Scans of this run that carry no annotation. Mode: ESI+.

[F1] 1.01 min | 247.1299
**over 33%** 116.0697 124.0852 211.1305 230.1185 247.1304
**8 to 33%** 132.0997 154.0812 155.0798 195.0143 223.0328

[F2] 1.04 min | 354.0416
**over 33%** 81.9454 97.1077 127.9818 134.9931 141.9995 153.9952 173.1549 179.0642 182.9852 183.0283 194.0273 195.0283 239.0209 239.0885 240.0962 256.1760 267.0370 267.7879 293.0246 294.0259 295.0153 309.0307 310.0450 311.0258 324.9067 329.0406 330.8678 338.0224 339.2516 352.1881
**8 to 33%** 172.0032 249.0324

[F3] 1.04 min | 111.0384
**over 33%** 88.0234 99.0136 111.0409
**8 to 33%** 100.0586

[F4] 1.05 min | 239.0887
**over 33%** 239.0885
**8 to 33%** 81.0786 89.0579 105.0327 145.1054 147.1191 163.0733 164.0871 167.1058 175.1014 187.1337 197.9739 198.1445 205.0455 205.1195 223.1161 223.1755
**up to 8%** 137.0683 221.0542

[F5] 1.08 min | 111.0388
**over 33%** 74.9292 87.0029 99.0103 102.0329 109.0368
**8 to 33%** 87.0488

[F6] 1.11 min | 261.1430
**over 33%** 86.0943 98.9875 125.1014 132.0969 134.1145 147.1117 159.0059 188.0675 197.1214 219.9440 233.0286 243.1378 244.1343 256.1058

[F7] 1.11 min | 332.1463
**over 33%** 134.0523 149.0604
**8 to 33%** 106.0517 114.0906 128.0762 129.1042 140.0635 150.0678 151.0927 163.1156 205.0908 259.1498 288.1243 305.0663 313.3051 316.1618 317.1559

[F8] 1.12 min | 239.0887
**over 33%** 239.0884
**8 to 33%** 89.0597 109.0680 157.0143 167.0902 172.9483 179.1014 221.2255 223.1159
**up to 8%** 133.0920 181.0782

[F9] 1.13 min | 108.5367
**over 33%** 98.5102
**up to 8%** 89.5049

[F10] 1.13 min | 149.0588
**over 33%** 107.0860 149.0592

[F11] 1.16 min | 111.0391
**over 33%** 79.0189 87.0020 96.0098 97.0293 99.0133

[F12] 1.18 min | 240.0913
**over 33%** 159.9699 163.0734 164.0767 183.0980 186.9187 195.0780 240.0923
**8 to 33%** 103.0615

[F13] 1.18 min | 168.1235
**over 33%** 100.0127 120.9801 132.9612 144.9975 148.9755 151.0731 151.0975

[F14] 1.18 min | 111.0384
**over 33%** 87.0023 98.0148 99.0135

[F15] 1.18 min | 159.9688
**over 33%** 90.9494 97.9695 99.0825 113.9611 114.0630 131.9732 141.9554 143.1078 149.9780
**8 to 33%** 141.0911 143.9986

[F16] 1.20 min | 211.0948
**over 33%** 116.0697 125.9835 143.9939 149.0593 175.0960 192.1074 195.1209 198.1247
**8 to 33%** 95.0461 148.9694 166.0921 177.1141 185.9958
**up to 8%** 172.9247

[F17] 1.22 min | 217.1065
**over 33%** 173.0819 217.1065
**8 to 33%** 111.0457 125.1148 129.0499 155.0686 165.0381 172.9665 174.0925 175.0986 181.0878 182.0075 183.1004 194.9393 199.0941 200.0995 214.2266
**up to 8%** 105.0305 201.0652

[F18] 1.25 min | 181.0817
**over 33%** 97.9675 111.9707 139.9857 141.9602 158.9720 159.9693
**8 to 33%** 74.9360 90.8963 105.9308 106.9419 121.9748 131.9727 140.0187 156.1335 157.9721
**up to 8%** 137.9399

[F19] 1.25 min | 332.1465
**over 33%** 149.0603
**8 to 33%** 105.0313 114.0884 130.9220 140.0704 150.0607 151.0681 159.0960 171.0968 174.1291 215.1382 228.9647 232.1310 256.9780 261.0637 271.1487 283.1784 317.1202

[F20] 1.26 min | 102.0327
**over 33%** 84.9617 88.0213

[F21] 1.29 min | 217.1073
**over 33%** 173.0829 217.1045
**8 to 33%** 89.0597 99.0429 111.0419 115.0716 127.0715 142.0515 144.0798 147.0683 165.0867 169.0928 170.9176 181.0942 183.1169 199.1012 199.1306
**up to 8%** 155.1144

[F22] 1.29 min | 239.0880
**over 33%** 239.0905
**8 to 33%** 163.0826 177.0216 192.1019 195.0587 199.0913 205.9316 223.1099 223.1307 227.0138
**up to 8%** 137.0961 195.1142

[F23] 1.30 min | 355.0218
**over 33%** 117.0871 153.0072 170.0273 171.0346 195.0226 209.0701 249.0358 345.2128 355.0263
**8 to 33%** 140.0682 183.1035 199.0632 240.0915 267.0517 268.0383 270.7301 282.8643 285.0988 290.0544 311.0276 337.0251

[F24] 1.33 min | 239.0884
**over 33%** 239.0893
**8 to 33%** 99.1162 117.0915 162.1017 162.8011 163.0777 164.0769 214.9490 215.0189

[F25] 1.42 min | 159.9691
**over 33%** 97.0646 97.0979 97.9698 98.9717 109.0388 113.9653 123.0818 125.0592 132.0756 137.9797 141.0919 141.9543 141.9828 159.9699
**8 to 33%** 131.9754 140.0399

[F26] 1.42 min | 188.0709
**over 33%** 90.0511 99.9233 139.9623 144.0010 144.0415 144.0917 146.0606 153.0886 160.0780 161.0933 176.0363 177.1167 188.0688
**8 to 33%** 117.9577 171.1073

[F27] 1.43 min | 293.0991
**over 33%** 114.0546 160.0594 293.1019
**8 to 33%** 86.1017 128.1100 132.0665 136.0716 161.0607 206.1000 231.0301 247.1035 249.7889 256.8923 258.9739 277.1230 291.1151

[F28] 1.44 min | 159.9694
**over 33%** 84.9563 86.0943 119.0767 125.9813 126.9695 130.0614 141.0936 159.9695
**8 to 33%** 102.0891 113.9612 130.9699 141.9734

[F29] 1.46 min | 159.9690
**over 33%** 97.9648 121.0262 123.0819 124.0365 125.9568 141.9564 142.0659 159.9686
**8 to 33%** 89.0692

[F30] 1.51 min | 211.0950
**over 33%** 105.0318 105.0714 118.0443 149.0626 167.1058 181.0489 193.1219 195.1245 211.0932
**8 to 33%** 182.9934 192.9987 193.1561

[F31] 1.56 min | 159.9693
**over 33%** 111.0787 115.9839 141.0947 159.9677
**8 to 33%** 84.9601 113.0908 113.9670 129.9551 141.9570 141.9831 142.0897

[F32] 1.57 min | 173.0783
**over 33%** 97.0667 114.0885 121.0634 127.0435 157.0867 173.0772
**8 to 33%** 157.1515

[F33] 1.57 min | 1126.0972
**over 33%** 188.0718 205.0977 206.1002
**8 to 33%** 203.0549 333.2226 586.7457 625.0561 625.9908 632.8936 665.9725 714.9154 750.8141 769.9948 826.9521 900.9274 914.9261 921.9982 922.1320 923.0256 924.0406 944.0352 944.3528 945.3550 945.9907 1031.2864 1064.9841 1067.3794 1088.0411 1112.9294

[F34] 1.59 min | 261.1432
**over 33%** 102.0630 116.0719 127.1084 132.0995 156.0692 184.0733 198.1137 227.1217 243.1539 244.1184 245.0703
**8 to 33%** 209.1536 216.0550 225.1427 254.1722

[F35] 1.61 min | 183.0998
**over 33%** 159.9696 183.0990
**8 to 33%** 82.8677 84.9600 97.9676 98.9698 113.9632 115.9413 123.0643 125.0364 125.0549 128.0696 131.9728 137.1405 141.9580 143.9964 156.1388 160.0807 160.9684 162.0056 163.9649 165.0935 166.1845 166.9824 177.9818 178.9871 181.0997
**up to 8%** 85.0627 107.0470 155.0724 160.1160 165.0051

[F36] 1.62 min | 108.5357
**over 33%** 98.5115
**8 to 33%** 89.5087 96.0060

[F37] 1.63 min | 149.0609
**over 33%** 108.9892 133.0989
**8 to 33%** 125.9591

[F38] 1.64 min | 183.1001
**over 33%** 141.9586 159.9682 183.0986
**8 to 33%** 79.0437 83.0089 91.0501 93.0681 95.8658 97.9681 99.0430 106.9401 111.0263 113.9611 113.9665 125.0593 131.9729 140.9804 141.9830 148.9792 150.0683 156.1363 158.1599 159.8972 161.9672 162.0132 165.0511 165.0869 167.0313 167.1109 174.8727 177.9812
**up to 8%** 95.0443 100.0149

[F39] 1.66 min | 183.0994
**over 33%** 97.9681 159.9716 183.0969
**8 to 33%** 106.9442 112.9555 113.9670 115.9799 119.9178 123.0467 124.0145 125.0595 131.9684 136.0833 141.9628 142.1489 142.8988 142.9369 147.0613 148.9744 158.9986 160.9724 165.0959 166.0923 167.0699 177.9825
**up to 8%** 105.0286 138.0033

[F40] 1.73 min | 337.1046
**over 33%** 187.1012 195.0618 249.0609 318.1201 322.7748 335.2543 337.1072
**8 to 33%** 190.0852 225.1072 261.0676 319.2878

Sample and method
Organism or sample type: Homo sapiens
Mass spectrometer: maXis
Sample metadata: method: C18 reverse phase, ESI positive, maXis; clinical group: psoriasis; material: skin swab; extract: ethanol-water (1:1)
Dataset: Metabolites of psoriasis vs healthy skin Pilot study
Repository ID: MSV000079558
